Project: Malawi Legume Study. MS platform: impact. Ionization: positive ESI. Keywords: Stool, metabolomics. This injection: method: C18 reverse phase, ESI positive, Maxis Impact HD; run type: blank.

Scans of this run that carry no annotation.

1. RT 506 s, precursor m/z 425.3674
90.9776 64
107.0840 62
123.0861 75
125.0318 67
134.9866 70
149.0456 80
168.0407 78
169.0213 78
184.8969 64
216.8959 131
226.9507 96
284.9649 99
310.8391 137
333.1751 96
354.9007 67
423.2279 94
423.3471 75
425.3680 999

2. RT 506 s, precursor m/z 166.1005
83.0600 54
84.0446 47
97.0795 30
123.0894 47
124.0887 987
125.0812 123
148.0892 72
166.0999 999

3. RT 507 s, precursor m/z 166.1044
84.0429 61
108.0527 32
124.0883 999
125.0812 85
148.0916 124
149.0722 33
149.0887 65

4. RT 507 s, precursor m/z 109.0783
87.0037 76
109.0769 999

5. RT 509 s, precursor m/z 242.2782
117.9777 852
129.0746 793
132.9663 676
147.1081 529
184.8490 529
184.8927 999
185.1107 705
186.1168 529
187.0637 617
210.9241 588
211.0884 735
213.9834 852

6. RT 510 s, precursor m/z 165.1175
83.0591 54
107.0577 54
122.0605 31
124.0630 56
124.0868 999
125.0724 68
125.0865 56
128.9635 43
148.0896 173
152.1181 49
165.1152 369

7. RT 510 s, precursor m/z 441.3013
87.0450 135
107.9681 205
123.0750 80
148.0906 90
162.9116 86
177.1427 109
184.8902 90
238.9651 122
267.0876 96
279.1835 93
285.8180 80
363.2228 86
393.8552 115
426.3200 131
439.1542 86
439.3338 112
439.3626 86
441.3020 999

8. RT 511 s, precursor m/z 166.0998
84.0448 19
107.0634 21
108.0822 15
122.0868 26
123.8878 15
124.0876 508
125.0919 87
148.0889 77
149.0815 29
151.0139 23
166.0993 999

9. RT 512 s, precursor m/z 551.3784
80.9468 24
117.0925 55
135.1009 24
215.1472 25
272.8427 27
280.2671 27
281.2957 37
296.2652 24
297.2725 30
331.2136 39
374.7772 24
389.2575 58
400.2856 29
537.3643 24
546.4861 24
549.0276 24
549.7388 27
551.3802 999

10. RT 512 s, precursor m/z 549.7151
81.0327 999
87.0462 762
90.9770 473
175.1333 723
178.1711 618
186.1270 762
215.1457 644
244.1747 933
247.8360 631
267.1808 815
296.2608 460
299.3092 421
331.2141 526
371.2441 473
525.3593 776
546.4900 776
547.3744 526
547.5042 933

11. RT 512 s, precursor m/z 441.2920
120.9872 999
138.0638 542
171.9968 657
175.1708 913
189.0177 657
206.9059 628
226.9588 628
246.9989 970
260.8796 799
306.8535 885
325.8095 799
340.7711 771
370.1854 685
379.1682 542
381.0697 542
415.1365 771
439.2285 600
439.3636 542

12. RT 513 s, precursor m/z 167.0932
82.0278 46
84.0475 41
108.9996 37
124.0885 999
125.0710 146
125.0910 150
126.0731 31
143.9959 44
151.0158 43
152.1030 40

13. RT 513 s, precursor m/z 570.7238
133.0910 176
147.0116 145
157.1075 158
228.8200 158
233.1863 150
284.3056 211
284.8248 141
346.7983 158
353.8123 132
391.8644 150
403.0885 158
425.3013 132
441.3055 132
528.9773 167
563.3774 194
568.3897 150
568.5735 163
570.7218 999

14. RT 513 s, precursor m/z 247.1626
119.9741 33
122.0718 51
124.0663 50
124.0883 999
148.0882 107
163.0782 39
163.1084 42
165.1124 33
176.1141 34
189.1150 123
203.0348 42
203.0986 31
206.1623 43
207.1461 62
230.1428 36

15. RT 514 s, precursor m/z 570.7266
81.0291 184
99.0801 191
117.0946 126
157.1085 130
175.1360 99
184.8854 83
233.1765 130
247.8386 110
263.9615 92
313.1990 117
329.1624 79
402.7823 81
402.9543 108
465.0163 81
567.3696 92
568.3446 92
568.5803 85
570.7244 999

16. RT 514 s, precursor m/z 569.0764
87.0478 571
158.9633 839
175.1343 999
200.9656 696
226.9566 821
247.8368 749
264.8103 625
267.1746 589
277.2663 642
282.2887 946
284.2984 535
284.8203 625
301.1151 535
362.9304 714
364.2540 607
384.7402 535
505.3423 571
563.3930 839

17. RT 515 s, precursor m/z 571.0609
81.0312 64
117.0916 173
175.1325 101
184.8881 46
186.1284 108
215.1445 64
220.9571 29
233.1752 62
244.1705 41
273.0567 40
273.2005 31
409.2939 30
429.2942 29
482.7575 43
563.3818 37
568.5760 49
569.4542 48
571.0595 999

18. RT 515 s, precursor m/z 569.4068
117.0903 787
175.1337 535
186.1251 999
191.0145 252
215.1426 669
233.1810 385
234.1761 346
244.1668 574
255.1573 252
267.8381 260
299.1093 283
302.2117 708
337.1064 275
352.8036 307
368.9549 260
386.4010 315
443.0788 252
566.5641 260

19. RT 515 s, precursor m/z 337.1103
82.9432 39
86.0615 21
109.1026 35
120.0785 22
125.1011 16
149.0730 23
154.0092 23
170.0406 21
181.0966 26
184.8970 22
205.0442 28
243.1188 22
260.1328 24
322.3231 18
332.8000 17
337.1104 999

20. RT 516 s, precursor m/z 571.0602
81.0307 101
111.1189 24
117.0901 47
175.1337 52
184.8923 42
186.1296 54
215.1482 26
233.1767 68
234.1825 28
244.1662 59
247.8329 27
273.1898 44
302.2122 37
331.2305 27
389.2542 42
409.2751 30
569.4424 28
571.0600 999

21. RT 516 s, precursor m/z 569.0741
81.0300 764
117.0900 566
135.1023 264
140.0703 257
175.1361 999
184.8892 264
186.1243 389
215.1514 970
244.1656 551
247.8323 691
267.1865 272
273.1824 330
282.2893 264
302.2229 287
313.1974 397
472.4693 433
554.3721 382
564.7743 309

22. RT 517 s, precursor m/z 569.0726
80.9486 140
81.0307 737
117.0918 999
157.1041 338
175.1336 834
186.1251 488
215.1483 262
226.9553 270
233.1791 404
244.1679 363
247.8345 262
273.1734 198
273.6966 239
293.2073 142
314.2175 147
371.2385 158
566.5768 130
567.3878 137

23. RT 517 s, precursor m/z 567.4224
81.0312 714
117.0906 968
175.1355 734
176.1315 254
184.8888 398
186.1290 999
215.1491 726
228.8169 211
233.1743 527
244.1680 402
291.2165 250
302.2115 312
305.8780 219
313.1800 195
487.3337 441
563.4158 261
564.3959 273
565.5922 191

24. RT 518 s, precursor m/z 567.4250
81.0319 310
100.0835 160
117.0919 629
175.1348 451
184.8925 208
186.1237 999
215.1489 605
244.1695 385
267.1895 144
282.2834 379
302.2150 301
310.3070 190
362.9408 162
371.2417 162
380.7564 165
532.9679 132
546.0455 147
563.3842 244

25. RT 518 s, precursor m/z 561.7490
81.0313 729
117.0920 999
175.1349 463
186.1255 773
215.1187 166
215.1483 286
235.1747 166
244.1723 450
247.8375 253
282.2802 206
302.2175 170
302.7169 206
310.3243 170
335.2712 190
515.3374 220
545.9999 160
559.3823 513
559.5298 460

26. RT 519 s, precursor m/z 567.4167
81.0324 745
117.0919 851
175.1351 371
186.1279 999
215.1499 335
228.8187 192
233.1762 218
244.1694 366
247.8340 278
282.2846 304
302.2161 234
313.2058 330
389.2569 278
447.2962 280
487.3300 244
503.3275 208
545.3738 234
563.4016 208

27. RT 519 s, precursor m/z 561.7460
81.0319 411
115.0682 176
117.0911 999
158.9634 156
175.1359 523
176.1366 141
186.1281 432
215.1463 517
226.9556 197
233.0302 153
233.1777 341
244.1714 188
273.1952 505
302.2116 253
306.2056 159
380.2521 182
559.3926 723
559.5226 623

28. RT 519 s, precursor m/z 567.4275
81.0326 864
101.0976 225
115.0753 229
117.0928 999
169.0338 242
175.1370 909
186.1273 733
215.1476 528
233.1803 373
247.8389 647
248.1742 266
273.1945 442
282.2780 422
313.2112 369
351.2297 356
362.9416 295
371.2439 303
563.3971 287

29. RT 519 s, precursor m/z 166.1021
83.0584 23
84.0466 55
100.9475 27
107.0626 39
122.0847 23
124.0877 691
125.0833 183
126.0910 36
131.0613 23
148.0885 42
149.0845 27
166.0993 999

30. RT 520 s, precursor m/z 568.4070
81.0313 630
117.0926 926
157.1037 263
175.1357 579
186.1262 999
215.1485 654
233.1773 226
244.1660 357
247.7907 126
247.8329 339
248.1700 147
273.1918 426
282.2809 130
302.2124 163
305.8759 202
409.2821 182
545.4971 136
565.5754 128
